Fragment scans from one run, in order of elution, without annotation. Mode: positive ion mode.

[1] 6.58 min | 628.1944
strong (>30%): 359.0188 356.0616 355.0611 299.0499 284.9968 225.0263 223.0464
medium (5-30%): 625.0361 372.0969 371.0900 357.0619 300.0509 285.9961 281.0372 266.9841 167.0314 149.0200 73.0117

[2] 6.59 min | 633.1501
strong (>30%): 633.1508
medium (5-30%): 357.0602 355.0604
weak (<5%): 373.0917 361.0186 360.0171 358.0637 356.0632 301.0504 300.0515 299.0504 286.9934 285.9982 284.9976 283.0362 225.0412 224.0443 223.0443

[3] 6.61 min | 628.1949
strong (>30%): 356.0609 355.0618 299.0501 284.9969 223.0459
medium (5-30%): 625.0360 371.0942 359.0205 357.0568 341.0068 301.0482 300.0490 286.9953 285.9977 281.0385 266.9892 225.0262 224.0451

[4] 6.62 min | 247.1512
strong (>30%): 124.0594
medium (5-30%): 165.0883 154.0493 148.0620 120.0519 107.0307 98.0288 83.0272 70.0303
weak (<5%): 155.0512 125.0647

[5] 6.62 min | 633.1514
strong (>30%): 633.1526
medium (5-30%): 357.0613 355.0658 301.0500 300.0505 299.0559 286.9988 284.9972 225.0245
weak (<5%): 361.0190 356.0589 227.0227

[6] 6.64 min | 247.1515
strong (>30%): 124.0595
medium (5-30%): 189.0899 165.0907 154.0497 148.0630 125.0608 120.0538 107.0304
weak (<5%): 155.0522 109.0455 98.0294

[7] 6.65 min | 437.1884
strong (>30%): 437.1869
weak (<5%): 326.1980 211.1211

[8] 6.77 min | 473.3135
strong (>30%): 361.1833 305.1180 249.0535
medium (5-30%): 418.2482 417.2469 363.1637 362.1873 307.1258 307.0973 306.1206 251.0300

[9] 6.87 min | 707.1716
strong (>30%): 707.1702
medium (5-30%): 704.5677 357.0604 356.0600 355.0600 301.0480 223.0466
weak (<5%): 703.5629 431.0849 377.3023 361.0178 360.0195 359.0172 299.0478 284.9973 225.0409 137.0414 115.0586

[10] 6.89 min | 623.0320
strong (>30%): 623.0314 558.0150 540.0041 477.9854
medium (5-30%): 541.0064 475.9904 457.9805 455.9829 415.9651 413.9706 393.9642 353.9464 351.9510 331.9440 289.9317 269.9232
weak (<5%): 373.9560 329.9496

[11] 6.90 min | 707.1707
strong (>30%): 707.1707
medium (5-30%): 357.0583 356.0602 355.0629 299.0492
weak (<5%): 377.3087 361.0173 360.0175 359.0180 301.0491 300.0503 285.9984 284.9999 226.0271 225.0275 224.0442 223.0465 115.0585

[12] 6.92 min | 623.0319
strong (>30%): 623.0314 558.0151 540.0045 477.9848
medium (5-30%): 541.0066 475.9908 457.9802 455.9827 415.9667 413.9705 393.9634 353.9468 351.9507 331.9444 289.9315
weak (<5%): 333.9392 329.9472 269.9238

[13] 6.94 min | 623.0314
strong (>30%): 623.0313 558.0146 540.0045 477.9855
medium (5-30%): 541.0083 475.9897 457.9785 455.9822 415.9651 413.9697 395.9590 393.9644 373.9568 353.9462 351.9511 331.9430 289.9298 269.9230

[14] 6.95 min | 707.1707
strong (>30%): 707.1691
medium (5-30%): 357.0612 355.0612 299.0501 223.0462
weak (<5%): 703.5643 373.0904 372.0908 371.0902 361.0160 360.0197 359.0197 356.0631 301.0504 286.9994 284.9967 281.0384 225.0259

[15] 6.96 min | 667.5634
strong (>30%): 667.5641 369.3023 352.2773 351.2917 115.0582
medium (5-30%): 552.3323 496.2663 370.3095 359.0208 353.2802 333.2834 311.2816 283.2498 237.2042 159.0543 133.0705 116.0430 70.0282

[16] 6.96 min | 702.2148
strong (>30%): 359.0199 356.0602 355.0607 299.0506 223.0459
medium (5-30%): 429.0831 371.0923 361.0214 360.0233 358.0526 357.0569 300.0541 297.0694 284.9965 266.9859 225.0289 149.0200 137.0428

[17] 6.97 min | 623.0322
strong (>30%): 623.0317 558.0145 540.0048 477.9850
medium (5-30%): 541.0073 475.9897 457.9793 455.9826 415.9668 413.9702 393.9637 353.9472 351.9527 331.9435 289.9306
weak (<5%): 329.9482 287.9334 269.9243

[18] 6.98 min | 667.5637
strong (>30%): 667.5612 369.3023 352.2807 351.2908 115.0581
medium (5-30%): 552.3262 496.2693 387.3146 370.3049 353.2813 333.2785 311.2870 283.2489 159.0524 133.0708 116.0607 116.0418 70.0297

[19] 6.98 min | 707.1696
strong (>30%): 707.1744
medium (5-30%): 705.5740 704.5669 703.5638 495.2628 395.3151 391.2803 378.2910 377.3052 359.0235 357.0614 356.0631 301.0498 284.7984 266.9837 137.0433 116.0428 115.0570

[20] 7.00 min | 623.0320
strong (>30%): 623.0316 558.0143 540.0043 477.9855
medium (5-30%): 541.0060 475.9896 457.9796 455.9831 415.9663 413.9709 395.9601 393.9640 353.9467 351.9507 331.9439 289.9310
weak (<5%): 333.9405 125.9645

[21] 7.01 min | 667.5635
strong (>30%): 667.5610 369.3030 352.2782 351.2911 115.0577
medium (5-30%): 552.3336 496.2639 387.3188 370.3038 353.2833 333.2799 311.2843 283.2505 237.2063 159.0536 133.0698 116.0616 116.0425

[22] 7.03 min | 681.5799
strong (>30%): 681.5792 369.3023 352.2799 351.2919 115.0579
medium (5-30%): 370.3041 353.2847 333.2795 237.2076 159.0539 133.0709 116.0610 116.0417 70.0285
weak (<5%): 387.3145 334.2807 306.2652 141.0399

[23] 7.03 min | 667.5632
strong (>30%): 667.5641 369.3025 352.2763 351.2910 115.0576
medium (5-30%): 608.3959 552.3320 551.3287 496.2639 495.2593 370.3045 353.2745 333.2814 311.2815 283.2521 237.2052 133.0708 116.0431

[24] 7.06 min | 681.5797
strong (>30%): 681.5788 369.3029 352.2774 351.2931 115.0581
medium (5-30%): 370.3065 353.2858 333.2800 237.2052 159.0529 133.0712 116.0622 116.0408 70.0295
weak (<5%): 495.2652 387.3151 309.2776 141.0397

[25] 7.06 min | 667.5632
strong (>30%): 667.5659 369.3035 351.2906 115.0578
medium (5-30%): 552.3314 497.2765 496.2650 370.3086 353.2779 352.2800 333.2769 311.2831 283.2494 237.2059 159.0531 133.0701 116.0417 70.0286

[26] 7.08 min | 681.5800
strong (>30%): 681.5806 369.3018 352.2777 351.2917 115.0579
medium (5-30%): 495.2651 387.3141 370.3058 353.2813 333.2810 237.2072 159.0542 133.0715 116.0432
weak (<5%): 607.3893 388.3142 334.2863 70.0307

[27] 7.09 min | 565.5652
strong (>30%): 310.2991 282.2653
medium (5-30%): 563.3760 328.3287 327.3257 312.3108 311.3031 309.3153 299.2931 283.2702 281.2838
weak (<5%): 565.5724 284.2817 133.0382

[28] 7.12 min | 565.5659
strong (>30%): 310.2980 283.2695 282.2664
medium (5-30%): 565.5667 328.3298 327.3245 312.3092 311.3029 309.3157 300.2995 299.2941 284.2809 281.2825
weak (<5%): 563.3655 563.3270 562.3055 171.1220 95.0534

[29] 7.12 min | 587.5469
strong (>30%): 587.5503
medium (5-30%): 558.0147
weak (<5%): 586.0444 585.4367 527.4263 455.9843 437.1817 211.1250 97.0327

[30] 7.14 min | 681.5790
strong (>30%): 681.5786 369.3037 352.2796 351.2914 115.0578
medium (5-30%): 551.3250 387.3140 370.3040 353.2780 333.2798 159.0525 133.0708 116.0598 116.0422 70.0295
weak (<5%): 495.2626 334.2866 141.0423

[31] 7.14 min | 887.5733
strong (>30%): 887.5756
medium (5-30%): 645.3450
weak (<5%): 647.3562 646.3511 383.2200 299.2493 194.9824

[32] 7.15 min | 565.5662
strong (>30%): 310.2998 282.2667
medium (5-30%): 565.5621 327.3272 311.3022 309.3159 299.2919 284.2814 283.2686 281.2806
weak (<5%): 328.3310 312.3092 300.2970 233.1096 184.8648 81.0349

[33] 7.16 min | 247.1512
strong (>30%): 148.0609 124.0592
medium (5-30%): 165.0933 125.0633 120.0527 107.0307
weak (<5%): 245.1120 189.0937 155.0523 154.0499 149.0645 103.0225 98.0287 83.0275

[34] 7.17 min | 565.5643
strong (>30%): 310.2995 282.2660
medium (5-30%): 328.3290 327.3270 311.3010 309.3146 300.2969 299.2914 283.2691 281.2814
weak (<5%): 565.5640 312.3088 284.2809

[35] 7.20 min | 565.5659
strong (>30%): 310.2995 282.2658
medium (5-30%): 327.3272 311.3029 309.3172 299.2943 284.2780 283.2686 281.2832
weak (<5%): 565.5614 328.3269 312.3118 300.2969

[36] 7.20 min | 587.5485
strong (>30%): 587.5472
weak (<5%): 585.4901 585.4518 558.0226 237.0980 184.8708

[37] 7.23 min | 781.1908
strong (>30%): 781.1910
medium (5-30%): 431.0822 429.0858 371.0916 361.0172 359.0194 357.0604 356.0630 355.0620 301.0510 300.0500 299.0515 286.9937 223.0472
weak (<5%): 373.0873 284.9966 225.0270 184.0525

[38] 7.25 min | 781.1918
strong (>30%): 781.1890
medium (5-30%): 431.0823 429.0828 371.0933 361.0226 360.0224 359.0198 358.0617 357.0608 356.0614 355.0590 301.0478 300.0539 299.0502 284.9986 225.0272 223.0476
weak (<5%): 373.0902

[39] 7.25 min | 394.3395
strong (>30%): 394.3407
medium (5-30%): 134.0709
weak (<5%): 323.2513 322.2422 135.0733

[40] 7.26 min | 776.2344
strong (>30%): 359.0193 356.0618 355.0604 299.0505 223.0461
medium (5-30%): 429.0841 373.0838 371.0926 361.0182 360.0189 357.0605 341.0079 301.0490 300.0508 297.0710 284.9959 281.0359 225.0266

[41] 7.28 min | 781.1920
strong (>30%): 781.1918
medium (5-30%): 778.5734 777.5729 431.0819 373.0909 371.0936 361.0169 360.0174 359.0205 357.0584 356.0613 355.0612 301.0462 300.0517 299.0487 285.9991 284.9973 223.0472

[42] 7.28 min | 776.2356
strong (>30%): 359.0185 356.0623 355.0607 299.0498 223.0462
medium (5-30%): 445.1108 430.0828 429.0834 373.0827 371.0930 360.0202 357.0585 300.0515 284.9973 281.0388 225.0259 224.0475 149.0212

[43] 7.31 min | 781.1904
strong (>30%): 781.1918 778.5741 777.5716
medium (5-30%): 779.5726 361.0156 357.0587 356.0626 355.0602 301.0474 299.0493 284.9968
weak (<5%): 431.0829 371.0902 360.0170 359.0193 300.0551 225.0258 223.0461

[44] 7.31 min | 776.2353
strong (>30%): 429.0817 371.0922 359.0193 355.0612 299.0486 223.0455
medium (5-30%): 430.0860 372.0917 360.0229 357.0592 356.0606 341.0077 300.0502 297.0691 284.9972 281.0373 225.0274 167.0325

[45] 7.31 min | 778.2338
strong (>30%): 776.5678
medium (5-30%): 355.0620 299.0502
weak (<5%): 371.0930 359.0209 357.0567 356.0636 284.9979

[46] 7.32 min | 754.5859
strong (>30%): 538.4951 280.2511 276.2551
medium (5-30%): 575.5209 574.5204 557.5119 556.5056 539.4999 526.4960 511.5045 510.5011 394.3257 376.3127 294.2665 281.2540 277.2589 263.2212 259.2269

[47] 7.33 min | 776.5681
strong (>30%): 776.5685
medium (5-30%): 355.0634
weak (<5%): 524.3162 430.0805 429.0816 373.0915 371.0934 360.0209 359.0201 357.0605 356.0629 299.0501 284.9972 281.0366 266.9832 223.0479 167.0313 149.0201

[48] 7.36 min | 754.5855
strong (>30%): 538.4976 280.2507 277.2590 276.2556
medium (5-30%): 736.5686 575.5219 574.5178 557.5107 556.5035 539.4975 510.5000 394.3271 377.3202 376.3125 294.2697 281.2526 259.2303 194.9825

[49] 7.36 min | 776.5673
strong (>30%): 776.5668
medium (5-30%): 359.0201 355.0618 299.0500
weak (<5%): 603.5446 429.0839 373.0868 372.0900 371.0951 357.0586 356.0630 341.0073 297.0721 284.9988 281.0364 225.0277 223.0459 137.0327

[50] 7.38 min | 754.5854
strong (>30%): 556.5065 538.4964 280.2513 276.2554
medium (5-30%): 736.5714 575.5212 574.5165 558.5171 557.5115 539.5022 526.4928 510.5002 394.3240 376.3174 294.2680 281.2536 277.2590 259.2267

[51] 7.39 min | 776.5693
strong (>30%): 776.5675
medium (5-30%): 355.0576
weak (<5%): 496.3235 437.1858 430.0783 429.0792 371.1007 359.0248 357.0615 356.0587 299.0469 284.9929 233.1095 225.0261 197.0620 194.9846 167.0311 149.0214

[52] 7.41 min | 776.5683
strong (>30%): 776.5687
medium (5-30%): 355.0608
weak (<5%): 758.5468 496.3195 372.0969 371.0912 359.0220 357.0580 356.0624 300.0514 299.0526 297.0738 284.9961 225.0243 223.0485

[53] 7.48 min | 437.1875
strong (>30%): 437.1886
medium (5-30%): 435.2675 435.2137 267.0995 229.1385

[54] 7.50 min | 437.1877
strong (>30%): 437.1880
medium (5-30%): 267.0967 235.1140

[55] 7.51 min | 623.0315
strong (>30%): 623.0316 558.0151 540.0036 477.9847
medium (5-30%): 541.0081 475.9890 457.9787 455.9817 415.9663 413.9710 393.9640 353.9465 351.9515 331.9434 289.9320 269.9239 125.9642
weak (<5%): 373.9557

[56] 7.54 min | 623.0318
strong (>30%): 623.0311 558.0149 540.0040 477.9863
medium (5-30%): 541.0056 475.9898 457.9790 455.9821 415.9649 413.9705 393.9639 353.9473 351.9516 331.9433 291.9263 289.9306
weak (<5%): 287.9362 269.9237

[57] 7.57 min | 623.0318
strong (>30%): 623.0321 558.0153 540.0043 477.9854
medium (5-30%): 541.0060 475.9907 457.9807 455.9828 415.9675 413.9702 393.9644 373.9561 351.9499 331.9435 289.9305
weak (<5%): 395.9590 353.9471 125.9644

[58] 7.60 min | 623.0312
strong (>30%): 623.0316 558.0167 540.0040 477.9857
medium (5-30%): 541.0084 475.9901 455.9837 415.9657 413.9707 393.9636 373.9568 353.9466 351.9507 331.9428 290.9146 289.9306 269.9231
weak (<5%): 329.9466

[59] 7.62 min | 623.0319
strong (>30%): 623.0315 558.0149 540.0043 477.9846
medium (5-30%): 541.0043 475.9892 457.9784 455.9839 415.9678 413.9693 393.9635 373.9583 353.9481 351.9525 331.9438 289.9308
weak (<5%): 290.9151 287.9351

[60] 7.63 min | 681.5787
strong (>30%): 681.5768 369.3023 352.2797 351.2932 115.0580
medium (5-30%): 387.3201 370.3030 353.2803 333.2791 237.2076 159.0544 133.0702 123.0148 116.0420 70.0296
weak (<5%): 371.3140 141.0400 97.0453

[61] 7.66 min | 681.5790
strong (>30%): 681.5790 369.3019 352.2829 351.2916 115.0577
medium (5-30%): 387.3147 370.3065 353.2813 334.2832 333.2851 237.2019 159.0532 133.0725 116.0422 113.0408
weak (<5%): 305.2859 141.0426 97.0695

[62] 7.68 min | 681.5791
strong (>30%): 681.5806 369.3037 352.2775 351.2911 115.0576
medium (5-30%): 679.3524 387.3121 370.3058 353.2863 333.2798 306.2684 237.2028 133.0711 116.0605 116.0420 95.0536 70.0285
weak (<5%): 607.3900

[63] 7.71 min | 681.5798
strong (>30%): 681.5818 369.3032 352.2801 351.2923 115.0583
medium (5-30%): 387.3168 370.3038 353.2793 333.2751 237.2086 159.0533 116.0419 70.0294
weak (<5%): 679.4268 551.3326 139.0483 133.0709 90.9445

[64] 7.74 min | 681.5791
strong (>30%): 681.5797 369.3049 352.2800 351.2917 115.0588
medium (5-30%): 513.2531 387.3118 370.3068 353.2810 333.2789 237.2046 195.1199 159.0551 133.0712 116.0425
weak (<5%): 311.2833 149.1066 97.0441

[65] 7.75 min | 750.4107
strong (>30%): 711.3826 710.3866 709.3817
medium (5-30%): 712.3853
weak (<5%): 750.4019 713.3911 693.3520

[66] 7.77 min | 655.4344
strong (>30%): 655.4333 461.2945 460.2895 445.2683
medium (5-30%): 462.2966 446.2691
weak (<5%): 653.5742 478.3022 460.2354 418.2422 417.2309 283.2489 263.1142 255.1186 244.1170 228.1348 213.1420 115.0577

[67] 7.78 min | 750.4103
strong (>30%): 711.3841 710.3857 709.3809
medium (5-30%): 712.3855
weak (<5%): 713.3871 693.3436 619.3553

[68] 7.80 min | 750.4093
strong (>30%): 711.3818 710.3844 709.3837
medium (5-30%): 712.3843
weak (<5%): 713.3845 693.3461 124.0587

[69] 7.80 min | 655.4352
strong (>30%): 655.4344 460.2903 445.2678
medium (5-30%): 462.2975 461.2959 446.2695 443.2866 115.0591
weak (<5%): 653.2726 478.2980 447.2823 417.2358 255.1185

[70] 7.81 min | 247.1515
strong (>30%): 124.0595
medium (5-30%): 165.0905 148.0627 120.0517 107.0309
weak (<5%): 189.0919 154.0499 125.0612 98.0308 83.0286 65.9976

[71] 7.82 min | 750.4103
strong (>30%): 711.3838 710.3881 709.3836
medium (5-30%): 712.3852
weak (<5%): 713.3953 693.3419

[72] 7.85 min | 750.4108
strong (>30%): 711.3830 710.3855 709.3826
medium (5-30%): 712.3839
weak (<5%): 713.3882 695.3470

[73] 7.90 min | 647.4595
strong (>30%): 647.4583 608.4173
medium (5-30%): 645.5580 645.4979 609.4230 591.4014 479.2656 442.2865 441.2841 348.1709 347.1678 291.0984 147.0914 115.0582 90.9444
weak (<5%): 385.2176 369.3017 351.2881

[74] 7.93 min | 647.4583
strong (>30%): 647.4612
medium (5-30%): 609.4117 608.4145 591.3945 442.2884 441.2859 347.1665 291.1036 147.0933
weak (<5%): 530.3734 385.2303 148.0984 137.0327 111.0863

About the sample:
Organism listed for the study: Skin microbe isolates
Mass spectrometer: impact HD
Run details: medium: TSB; setting: human skin isolate; material: culture extract of skin isolate; extract: SPE HLB, 100% MeOH elution
Project: Human Skin Microbiome Isolates
Accession: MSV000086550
